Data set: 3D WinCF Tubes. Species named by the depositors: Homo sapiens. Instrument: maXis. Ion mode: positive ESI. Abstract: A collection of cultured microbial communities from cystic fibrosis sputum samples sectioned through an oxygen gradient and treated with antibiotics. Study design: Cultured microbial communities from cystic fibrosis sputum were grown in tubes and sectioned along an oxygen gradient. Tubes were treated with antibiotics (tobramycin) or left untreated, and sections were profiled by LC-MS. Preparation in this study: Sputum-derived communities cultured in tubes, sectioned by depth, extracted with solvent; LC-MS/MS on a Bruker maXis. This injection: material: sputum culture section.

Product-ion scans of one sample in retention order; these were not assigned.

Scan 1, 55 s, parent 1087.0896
>25%: 166.0884, 922.0068
<25%: 120.0791, 167.0912, 221.0853, 282.0472, 291.0466, 306.0652, 322.0556, 323.0750, 657.7791, 724.5910, 923.0110, 924.0225

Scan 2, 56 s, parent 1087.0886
>25%: 922.0104
<25%: 120.0817, 166.0869, 167.0912, 204.0432, 291.0486, 291.0875, 293.0454, 306.0579, 322.0562, 527.1565, 730.0861, 923.0094, 924.0172, 943.9844

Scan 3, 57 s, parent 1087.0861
>25%: 922.0092, 923.0046
<25%: 120.0852, 166.0882, 167.0885, 290.0980, 292.0508, 306.0566, 633.9153, 920.8060, 924.0054

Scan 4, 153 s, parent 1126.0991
>25%: 188.0721, 205.0986
<25%: 83.9405, 112.8964, 142.0618, 142.9375, 146.0578, 151.9764, 173.8949, 189.0762, 198.0858, 199.1448, 206.1023, 227.0782, 243.0597, 266.0493, 503.5369, 634.2858, 648.8570, 885.1516, 922.0049, 923.0261, 929.9601, 934.2813, 944.1382, 965.8226, 1000.5643, 1080.8501

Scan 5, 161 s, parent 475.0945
>25%: 136.0615, 152.0554, 216.0923
<25%: 84.0844, 86.0618, 91.0362, 127.0522, 129.1025, 144.0829, 148.0638, 155.0402, 155.0823, 186.1269, 204.0842, 206.0968, 209.1185, 209.1473, 217.0908, 223.9973, 225.0905, 232.0719, 238.0115, 318.1438, 322.1630, 332.1872, 341.2441, 345.0443, 358.1906, 375.1740, 383.1943, 394.0819, 405.7075, 413.0355, 415.2240, 424.7361, 425.7034

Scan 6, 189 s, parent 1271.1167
>25%: 350.1183
<25%: 49.0024, 106.0656, 114.0399, 144.9839, 160.0428, 162.0380, 174.0561, 191.0789, 192.0551, 252.3181, 281.0666, 349.9727, 351.1193, 351.1637, 352.1187, 353.0108, 372.1036, 373.1184, 394.0871, 449.1792, 528.1864, 540.2514, 633.3549, 685.2854, 697.1173, 723.1951, 922.0037, 922.0629, 955.1215, 1067.3967, 1090.4979, 1093.0333, 1135.9342, 1139.2866, 1146.3965

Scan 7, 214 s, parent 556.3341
>25%: 185.1649, 231.0979
<25%: 86.0978, 120.0832, 129.1014, 135.1329, 140.0715, 152.0597, 170.0679, 185.0927, 186.1682, 188.0846, 198.0829, 198.1277, 202.1237, 204.9511, 213.0868, 213.1593, 232.1002, 233.1068, 258.1966, 264.1429, 266.1659, 276.0991, 289.0946, 307.6797, 323.1376, 334.1537, 345.6645, 363.1017, 367.2346, 373.2013, 409.1620, 429.0607, 434.1361, 484.1930

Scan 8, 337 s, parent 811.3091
>25%: 425.1370, 426.1403, 427.1314
<25%: 170.0860, 176.0694, 184.0768, 185.0760, 260.9521, 294.9850, 330.9708, 356.0828, 364.1592, 367.2688, 370.8393, 372.0308, 382.0742, 407.2542, 409.1666, 410.1678, 413.1119, 425.2036, 428.1429, 442.8900, 452.0398, 475.2241, 491.0052, 506.0957, 521.3010, 525.1569, 613.0046, 652.3450, 670.0662, 712.8292, 720.8284, 793.5411, 793.7371

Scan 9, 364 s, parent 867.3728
>25%: 453.1665, 454.1683
<25%: 119.0872, 123.1166, 139.1225, 142.9349, 171.0517, 293.2563, 335.0150, 337.2309, 352.2368, 379.2581, 394.3167, 406.7927, 414.9763, 423.2864, 429.1838, 437.1960, 451.3424, 452.8174, 453.2461, 454.2526, 455.1673, 455.2896, 456.1755, 457.1508, 494.1284, 557.1951, 576.3275, 613.1370, 638.0402, 648.9269, 683.1889, 686.9922, 763.8153, 837.7502

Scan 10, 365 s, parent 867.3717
>25%: 453.1684, 454.1705
<25%: 437.1940, 455.1676

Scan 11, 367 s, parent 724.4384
>25%: 437.1948, 438.1944
<25%: 123.0814, 161.0074, 162.0561, 184.0728, 210.0191, 255.0154, 278.2507, 295.0976, 296.0169, 307.1077, 312.2324, 313.3209, 314.3293, 315.3098, 318.1152, 341.1043, 388.1519, 400.9963, 421.0444, 438.0755, 439.2027, 440.1949, 447.0706, 480.9221, 493.9697, 499.1612, 502.4843, 511.0358, 530.2255, 543.4995, 594.2316, 665.0175, 667.4958, 686.2115

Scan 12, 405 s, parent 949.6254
>25%: 496.3408, 497.3436
<25%: 48.0538, 104.1051, 136.0632, 299.1065, 337.0596, 379.8119, 419.7683, 428.4798, 454.2949, 478.3300, 493.8986, 495.5389, 495.8133, 496.4026, 498.1842, 498.2685, 498.3351, 498.3691, 499.0497, 515.3042, 516.3065, 516.8712, 518.2687, 518.3239, 519.3218, 520.3388, 521.2391, 542.2762, 650.2999, 774.1066, 777.3677, 862.0194, 899.0433, 945.6581

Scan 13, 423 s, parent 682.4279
>25%: 184.0751
<25%: 89.0610, 104.1088, 148.0320, 151.0390, 167.1021, 185.0784, 186.0754, 202.1120, 215.0671, 220.1046, 236.1684, 246.9877, 264.2684, 270.1465, 299.0167, 337.0482, 339.2853, 341.0378, 392.9913, 396.1541, 432.8937, 433.1336, 467.1888, 496.3323, 504.2141, 507.3882, 539.2605, 586.2863, 597.9387, 607.4009, 612.4625, 622.2120, 633.4024, 638.4918, 639.3113

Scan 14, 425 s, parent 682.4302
>25%: 184.0740
<25%: 135.0033, 173.1273, 178.0211, 182.1827, 184.1089, 185.0703, 226.0454, 245.1448, 254.2411, 259.0977, 267.1685, 278.1012, 282.9688, 286.3058, 308.9913, 313.2690, 326.9395, 346.2336, 365.2786, 371.1711, 372.1764, 373.1930, 377.1998, 384.1864, 391.0234, 391.0588, 439.3490, 451.6674, 467.2249, 473.3316, 501.1789, 582.2938, 594.4634, 633.3976, 679.4579

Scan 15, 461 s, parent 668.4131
>25%: 137.0611, 477.3584, 478.3630
<25%: 84.0916, 89.0517, 110.1067, 120.9667, 138.0764, 140.0713, 148.0830, 151.0391, 168.0724, 193.0809, 197.1633, 232.0685, 265.2713, 277.9191, 324.0062, 324.2567, 338.2684, 339.2944, 341.3100, 345.2247, 364.2542, 367.2876, 368.1109, 397.3264, 439.9787, 455.8895, 457.1467, 473.2973, 477.7890, 531.3610, 544.8903, 666.4677, 666.5173

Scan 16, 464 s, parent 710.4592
>25%: 184.0750
<25%: 89.0610, 137.1435, 140.1418, 166.0604, 176.0638, 186.0858, 240.0978, 242.2464, 279.1596, 288.9218, 291.9130, 310.9792, 344.2242, 406.0951, 421.0846, 421.2545, 455.3375, 459.2824, 487.3904, 516.3785, 523.3947, 556.8146, 567.4171, 568.4325, 573.4838, 575.3444, 577.7739, 604.2891, 615.8171, 624.3757, 654.3611, 660.4219, 707.4799, 708.4404, 708.5012

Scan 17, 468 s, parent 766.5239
>25%: 184.0757, 277.2147, 351.2475, 467.3717, 507.4015, 508.4041, 571.4937, 589.4842, 590.4875, 607.4964
<25%: 95.0839, 102.0656, 139.1130, 147.1185, 155.1104, 164.0047, 181.1325, 183.1203, 186.0760, 216.0770, 257.2420, 259.2289, 262.1496, 313.2840, 339.2933, 378.1555, 425.0302, 431.2156, 468.3781, 608.3980, 608.4936, 609.5012, 627.5306, 652.4812, 748.5002, 762.5818

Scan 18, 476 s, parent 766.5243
>25%: 184.0745
<25%: 80.9711, 86.0977, 120.9688, 170.0392, 170.1014, 186.0778, 187.0852, 191.0759, 219.0119, 264.2730, 283.0224, 310.3124, 313.2792, 348.6755, 388.1045, 425.1533, 437.2392, 440.2454, 467.3094, 467.3776, 469.3813, 505.3873, 507.4004, 508.4098, 585.9112, 597.9390, 608.5187, 621.5475, 627.5352, 652.5931, 718.3801, 723.0282, 725.5426, 726.5335, 762.5887

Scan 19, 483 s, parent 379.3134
>25%: 379.3105
<25%: 81.0695, 93.0689, 98.9825, 118.9202, 120.0762, 148.0877, 176.0692, 182.0866, 184.0722, 185.0785, 195.0893, 196.0977, 211.0890, 214.1353, 236.1959, 238.8766, 246.0639, 256.1210, 264.0488, 264.1683, 265.0446, 265.2809, 278.1396, 282.0934, 283.0391, 285.2540, 320.1710, 321.2461, 333.3361, 336.1548, 336.3479, 356.8668, 361.3533, 377.3172, 377.3558

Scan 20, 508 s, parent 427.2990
>25%: 159.0240
<25%: 81.0623, 83.0575, 84.0788, 100.0235, 111.0571, 112.0403, 113.0338, 114.0397, 120.0821, 132.0836, 140.0689, 141.8863, 143.0261, 161.0171, 161.1710, 171.0230, 171.1478, 183.1096, 184.0752, 202.1132, 206.0793, 227.0658, 230.1615, 268.2973, 288.3343, 296.1774, 300.2039, 311.2423, 311.2912, 326.3073, 331.2019, 355.2240, 366.3509, 374.3191, 425.2393

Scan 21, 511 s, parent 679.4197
>25%: 184.0762, 679.4202
<25%: 55.0315, 109.0973, 120.0807, 121.1023, 125.0141, 125.0964, 137.0598, 156.0863, 177.1259, 184.0497, 185.0830, 186.0805, 211.0256, 264.2751, 268.1313, 275.1984, 276.1820, 292.2945, 296.9477, 315.9347, 327.3173, 330.7066, 349.2262, 380.2925, 413.2652, 415.1748, 435.1925, 518.4905, 519.4916, 551.3218, 592.3574, 607.4045, 638.5073, 671.4815

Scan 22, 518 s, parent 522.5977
>25%: 522.5972
<25%: 93.0673, 105.0698, 107.0494, 107.0864, 138.0671, 140.0714, 141.1391, 147.0278, 153.1302, 155.0153, 166.0683, 184.0747, 185.0786, 195.1283, 222.2244, 263.1257, 264.2705, 270.3237, 290.0788, 294.2137, 309.3132, 335.2226, 335.3282, 351.3422, 352.3489, 354.1722, 374.9850, 381.2042, 383.3493, 421.3176, 441.3432, 460.5533, 480.9525, 481.3405, 519.3873

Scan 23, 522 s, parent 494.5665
>25%: 494.5678
<25%: 102.0897, 124.0867, 131.1076, 140.1395, 155.0103, 167.1098, 172.0592, 181.1619, 184.0697, 215.1022, 242.2032, 251.0468, 258.1100, 264.2653, 270.3092, 271.3241, 301.2621, 307.1074, 323.3480, 326.9396, 328.0800, 340.3298, 350.3404, 379.9358, 380.1877, 382.3264, 418.2911, 421.7744, 422.3257, 433.3199, 443.0276, 484.3366, 487.4258, 492.5388, 492.5873

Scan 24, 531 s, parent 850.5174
>25%: 184.0749
<25%: 86.0971, 166.0579, 167.1638, 176.9195, 186.0750, 201.1128, 207.1823, 264.2717, 277.9653, 282.2804, 328.1339, 332.2554, 339.2927, 341.2985, 423.2289, 529.3876, 577.5208, 657.6095, 661.6088, 662.6211, 666.5041, 667.4435, 668.4744, 675.4532, 689.4742, 782.5803, 784.5000, 790.4105, 791.4545, 792.4220, 793.6296, 794.5967, 794.7108, 807.9990, 848.6560

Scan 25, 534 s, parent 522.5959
>25%: 522.5977
<25%: 97.1085, 139.0520, 140.0618, 150.0267, 155.0050, 184.0750, 185.0594, 206.1077, 235.1612, 240.2672, 255.0022, 270.3154, 295.2849, 335.3204, 351.2932, 355.1937, 377.3130, 381.3239, 384.2135, 385.1297, 389.8017, 393.2946, 399.3811, 423.3309, 425.3907, 436.2874, 460.3094, 461.2994, 473.1670, 477.3793, 479.3720, 489.9478, 494.3532, 504.5263, 518.3496

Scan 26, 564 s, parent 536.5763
>25%: 264.2672, 536.5781
<25%: 95.0858, 102.0937, 109.0993, 135.1151, 171.9470, 174.0544, 174.1514, 178.0927, 187.1203, 205.1556, 212.2428, 247.2563, 249.0694, 250.2504, 251.0183, 256.2640, 280.9259, 282.2784, 283.1760, 284.2984, 285.0054, 285.2933, 299.3225, 322.2407, 359.2288, 366.1337, 380.1836, 397.3654, 425.4030, 470.2917, 492.5649, 494.5192, 533.4565, 534.4533

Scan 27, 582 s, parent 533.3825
>25%: 264.2685, 284.2926, 377.2942, 533.3834
<25%: 95.0821, 107.0885, 154.0861, 171.1245, 172.0307, 184.0740, 194.1105, 195.1033, 219.1532, 252.1379, 281.2962, 282.2788, 284.3383, 334.3279, 340.2943, 359.1765, 376.2794, 379.3821, 404.9746, 409.3346, 417.3203, 485.3086, 489.3833, 491.3752, 494.5236, 514.4925, 520.5703, 530.4874, 531.3591, 531.4270, 531.4901, 531.5535

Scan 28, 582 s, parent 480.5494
>25%: 480.5507
<25%: 85.1009, 86.0995, 111.1146, 116.0653, 131.0690, 154.0960, 158.0745, 159.1184, 167.0431, 173.1301, 180.0961, 183.1232, 184.0725, 190.9908, 223.0727, 226.2578, 228.2386, 228.2716, 239.1411, 249.1544, 254.0512, 256.3097, 270.0096, 281.0462, 307.1962, 309.0964, 319.3003, 334.1570, 371.1761, 404.3867, 425.3685, 436.3005, 437.3932, 439.0994, 478.4468

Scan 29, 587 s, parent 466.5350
>25%: 466.5338
<25%: 134.0187, 158.0817, 178.1961, 184.0764, 188.0651, 211.0889, 214.2496, 240.1131, 242.2880, 257.1749, 264.2683, 266.2735, 270.3130, 273.1869, 279.1994, 297.1495, 322.1978, 327.2450, 339.2852, 363.2524, 368.3584, 377.2971, 378.2961, 379.2926, 394.3478, 423.3061, 423.4823, 424.2967, 426.2973, 427.3075, 455.9144, 464.3229, 464.3615, 464.4254, 464.5157

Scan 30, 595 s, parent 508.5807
>25%: 508.5802
<25%: 86.0995, 95.0897, 109.1035, 139.1106, 142.1231, 142.9424, 174.1515, 181.0281, 188.1142, 211.2218, 250.7916, 251.1475, 254.2508, 254.2893, 268.2997, 270.3089, 278.2835, 280.2800, 283.1962, 283.3192, 284.2976, 303.3461, 377.2861, 396.8072, 423.3147, 430.4033, 436.3790, 440.2202, 447.2970, 466.4157, 469.3094, 480.9258, 492.5681, 506.3633, 506.5422
